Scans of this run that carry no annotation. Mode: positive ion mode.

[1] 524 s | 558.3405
Dominant | 558.3373, 309.2792
Intermediate | 310.2831
Minor | 555.8304, 555.3272, 479.2441, 435.2183, 391.1925, 311.2865, 265.2509, 135.1165, 133.0868, 121.1003, 99.0445, 95.0862, 89.0593

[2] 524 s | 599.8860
Dominant | 309.2791
Intermediate | 310.2810, 177.1111, 133.0842, 89.0583
Minor | 536.3312, 393.2111, 365.1068, 353.3080, 349.1826, 309.1898, 247.2430, 166.0897, 144.0761, 109.1006, 95.0829

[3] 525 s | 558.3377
Dominant | 558.3378
Intermediate | 310.2821, 309.2790
Minor | 556.3376, 555.8286, 555.3286, 435.2182, 391.1947, 349.1841, 311.2838, 305.1567, 265.2502, 135.1182, 133.0874, 121.1007, 99.0436, 95.0860, 89.0591

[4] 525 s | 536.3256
Dominant | 536.3248, 309.2793
Intermediate | 310.2819
Minor | 534.3152, 533.8187, 533.3145, 435.2206, 311.2850, 265.2547, 177.1110, 149.1335, 135.1142, 133.0861, 121.1018, 99.0438, 95.0856, 89.0603, 83.0850

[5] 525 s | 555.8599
Dominant | 309.2789
Intermediate | 310.2825
Minor | 521.2626, 435.2177, 419.2316, 393.2085, 349.1833, 305.1581, 265.2537, 135.1179, 133.0867, 121.1011, 109.1019

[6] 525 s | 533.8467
Dominant | 309.2793
Intermediate | 310.2818
Minor | 479.2455, 435.2164, 265.2540, 155.0688, 149.1328, 135.1163, 133.0845, 121.1021, 109.1002, 99.0434, 95.0853, 89.0606, 81.0702

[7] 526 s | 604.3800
Dominant | 604.3799, 602.3646, 309.2797
Intermediate | 602.8693, 310.2828
Minor | 536.8311, 536.3223, 522.2912, 514.3184, 393.2157, 349.1825, 221.1360, 166.0923, 144.0789, 89.0600

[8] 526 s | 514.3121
Dominant | 514.3117, 309.2790
Intermediate | 310.2817
Minor | 512.3085, 511.8053, 511.3051, 349.1811, 265.2534, 251.0805, 247.2396, 155.0698, 135.1161, 133.0851, 121.1019, 111.0448, 109.1014, 99.0444, 95.0836, 89.0580

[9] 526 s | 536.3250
Dominant | 536.3234, 309.2784
Intermediate | 310.2836
Minor | 347.1694, 265.2542, 177.1104, 133.0861, 121.1006, 95.0858, 89.0614

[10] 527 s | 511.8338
Dominant | 309.2789
Intermediate | 310.2832
Minor | 433.2069, 321.1173, 311.2822, 282.1179, 265.2551, 260.1053, 247.2430, 161.0659, 135.1171, 133.0885, 121.1017, 109.0984, 99.0302, 97.1007, 89.0587, 83.0838

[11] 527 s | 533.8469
Dominant | 309.2787
Intermediate | 310.2824, 133.0854
Minor | 349.1829, 311.2848, 265.2546, 247.2407, 177.1129, 121.1008

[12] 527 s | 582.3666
Dominant | 582.3667, 580.8508, 580.3504, 309.2797
Intermediate | 310.2822
Minor | 579.3654, 492.3007, 349.1818, 265.2556, 144.0738

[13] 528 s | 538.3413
Dominant | 538.3405, 309.2794
Intermediate | 310.2837
Minor | 536.8265, 536.3276, 535.8364, 535.3279, 525.2875, 437.2346, 393.2122, 353.3011, 349.1866, 311.2827, 305.1613, 265.2519, 247.2422, 177.1120, 144.0757, 135.1168, 133.0869, 121.1024, 95.0862, 89.0597, 83.0858

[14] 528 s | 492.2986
Dominant | 492.2994, 309.2794
Intermediate | 489.2907, 310.2827
Minor | 490.2893, 489.7921, 277.0992, 203.0775, 133.0826, 121.1011, 89.0606

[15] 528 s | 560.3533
Dominant | 560.3531, 558.8388, 558.3377, 309.2782
Intermediate | 310.2823
Minor | 557.8484, 557.3402, 311.2854, 305.1533, 265.2521, 133.0838, 89.0591

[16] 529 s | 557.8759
Dominant | 309.2780
Intermediate | 310.2817, 265.2549, 133.0857
Minor | 555.3183, 437.2395, 349.1874, 95.0848, 89.0601

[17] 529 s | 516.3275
Dominant | 516.3275, 309.2795
Intermediate | 310.2825
Minor | 514.3118, 513.8174, 513.3214, 437.2413, 393.2071, 349.1835, 311.2903, 265.2536, 247.2419, 135.1162, 133.0843, 121.0998, 109.0982, 97.1022, 95.0847, 89.0598, 83.0846, 81.0692

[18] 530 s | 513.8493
Dominant | 309.2790
Intermediate | 310.2820, 133.0860
Minor | 481.2699, 393.2106, 349.1837, 311.2886, 265.2562, 177.1138, 149.1326, 135.1164, 121.1003, 109.1018, 97.0998, 95.0858, 89.0601, 83.0873

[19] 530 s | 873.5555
Dominant | 873.5551
Minor | 311.2844, 310.2828, 309.2782

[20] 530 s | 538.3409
Dominant | 538.3424, 536.8290, 536.3235, 309.2780
Minor | 310.2809, 133.0865, 89.0580

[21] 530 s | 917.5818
Dominant | 917.5838, 309.2784
Intermediate | 310.2830, 177.1096, 133.0853
Minor | 900.6313, 899.6370, 829.5220, 353.3058, 335.2961, 311.2882, 309.2036, 291.2710, 89.0602

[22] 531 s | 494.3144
Dominant | 494.3145, 309.2800
Intermediate | 310.2808
Minor | 492.8080, 492.3052, 491.8086, 491.3060, 471.2849, 437.2357, 311.2837, 305.1565, 265.2511, 247.2419, 218.0974, 196.0830, 161.0650, 149.1360, 135.1181, 121.0997, 109.0985, 95.0855, 93.0708, 89.0620, 81.0690

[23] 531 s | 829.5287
Dominant | 829.5294
Minor | 396.2846, 395.2764, 311.2863, 310.2809, 309.2787

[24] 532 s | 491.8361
Dominant | 310.2836, 309.2778
Intermediate | 481.2646, 349.1850, 233.0742, 196.0834, 161.0636, 89.0603

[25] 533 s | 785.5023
Dominant | 785.5026
Intermediate | 309.2811, 184.0727
Minor | 605.5460, 604.5336, 603.5338, 600.5071, 599.5135, 409.3372, 395.2723, 310.2868, 185.0786, 155.0175, 133.0862

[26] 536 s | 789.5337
Dominant | 789.5338
Minor | 787.5049, 786.5074, 785.5009, 603.5383, 311.2855, 310.2831, 309.2791, 184.0732, 133.0870

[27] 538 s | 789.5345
Dominant | 789.5341, 787.5076, 786.5063, 785.5016, 184.0728
Intermediate | 604.5424, 603.5378
Minor | 787.4042, 606.5559, 605.5486

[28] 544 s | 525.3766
Dominant | 525.3767
Intermediate | 523.6038, 522.5995

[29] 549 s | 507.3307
Dominant | 507.3306
Intermediate | 365.1071, 364.2182, 363.2144, 341.2350, 327.2565, 181.0859
Minor | 328.2564, 127.1096, 95.0857

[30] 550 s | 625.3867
Dominant | 622.0282
Intermediate | 623.0309, 540.0060
Minor | 625.3851, 558.0187, 477.9872, 475.9904, 393.9710

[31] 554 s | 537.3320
Dominant | 537.3339
Intermediate | 311.2936
Minor | 365.1012

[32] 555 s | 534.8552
Dominant | 365.1024, 311.2963, 282.2762
Intermediate | 312.2983

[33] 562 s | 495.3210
Dominant | 493.3130, 355.2910

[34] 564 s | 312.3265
Dominant | 312.3259
Intermediate | 88.0760

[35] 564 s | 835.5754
Dominant | 835.5772
Intermediate | 778.6149, 311.2937
Minor | 832.5701, 780.6269, 779.6078, 656.6252, 655.6184, 654.6201, 423.2907, 312.2949, 309.2764, 184.0724

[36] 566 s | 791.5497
Dominant | 791.5478, 184.0730
Intermediate | 788.6121, 605.5462, 604.5416, 603.5287
Minor | 606.5539, 423.3217, 365.1088, 350.2653, 312.3011, 185.0770

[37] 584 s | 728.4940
Dominant | 728.4963
Intermediate | 365.1067, 184.0755

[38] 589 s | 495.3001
Dominant | 495.3011, 494.5661
Intermediate | 495.5679

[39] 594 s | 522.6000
Dominant | 522.5987
Minor | 520.5837

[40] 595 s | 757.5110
Dominant | 757.5167, 184.0734
Minor | 575.5040, 389.2514, 185.0747

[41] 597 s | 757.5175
Dominant | 757.5205, 184.0736
Intermediate | 575.4995
Minor | 603.5380, 365.1005, 185.0771, 157.1044

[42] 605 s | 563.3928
Dominant | 563.3928
Intermediate | 561.3365, 419.2777, 392.2505, 391.2486, 383.3170, 369.2650, 355.2851, 327.3347, 310.3091, 282.2799, 209.1190, 181.0829

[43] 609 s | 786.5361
Dominant | 786.5401, 184.0732
Intermediate | 603.5352
Minor | 604.5365, 389.2528, 365.1077, 185.0749

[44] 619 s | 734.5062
Dominant | 327.2534
Intermediate | 328.2566, 127.1116
Minor | 329.2580

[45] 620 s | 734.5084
Dominant | 327.2531
Intermediate | 328.2564, 127.1109
Minor | 493.3514, 419.1963, 329.2608, 201.1469, 128.1146, 109.1006

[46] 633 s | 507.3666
Dominant | 507.3652, 341.2682
Intermediate | 363.2477, 349.2362, 342.2716, 327.2552, 141.1264, 127.1109
Minor | 505.3236, 504.4598, 365.1053, 364.2493, 313.2378

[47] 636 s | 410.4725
Dominant | 410.4736
Intermediate | 264.2695, 184.0714

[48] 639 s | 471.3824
Dominant | 247.1329, 207.1011, 165.0915
Intermediate | 248.1345, 208.1033, 205.1202, 191.1081, 177.0930, 159.1181, 149.0886
Minor | 187.1058, 147.0767

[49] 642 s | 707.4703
Dominant | 707.4741, 353.1951
Intermediate | 705.4807, 563.3578, 381.2275, 365.1074, 203.0533

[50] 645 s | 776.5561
Dominant | 355.2852, 327.2527
Intermediate | 356.2881, 328.2576, 155.1437, 127.1118
Minor | 447.2296, 357.2913, 329.2598, 109.1000

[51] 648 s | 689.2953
Dominant | 522.3857, 521.3810
Intermediate | 523.3873, 377.2634, 355.2849, 349.2353, 327.2571
Minor | 356.2835

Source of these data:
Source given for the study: food metagenome
Mass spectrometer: maXis
Study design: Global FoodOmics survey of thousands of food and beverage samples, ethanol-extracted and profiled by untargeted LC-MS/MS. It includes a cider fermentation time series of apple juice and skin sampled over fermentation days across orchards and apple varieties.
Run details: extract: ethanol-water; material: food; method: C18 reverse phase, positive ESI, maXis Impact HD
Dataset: GFOP - Food - Plate1-26;28
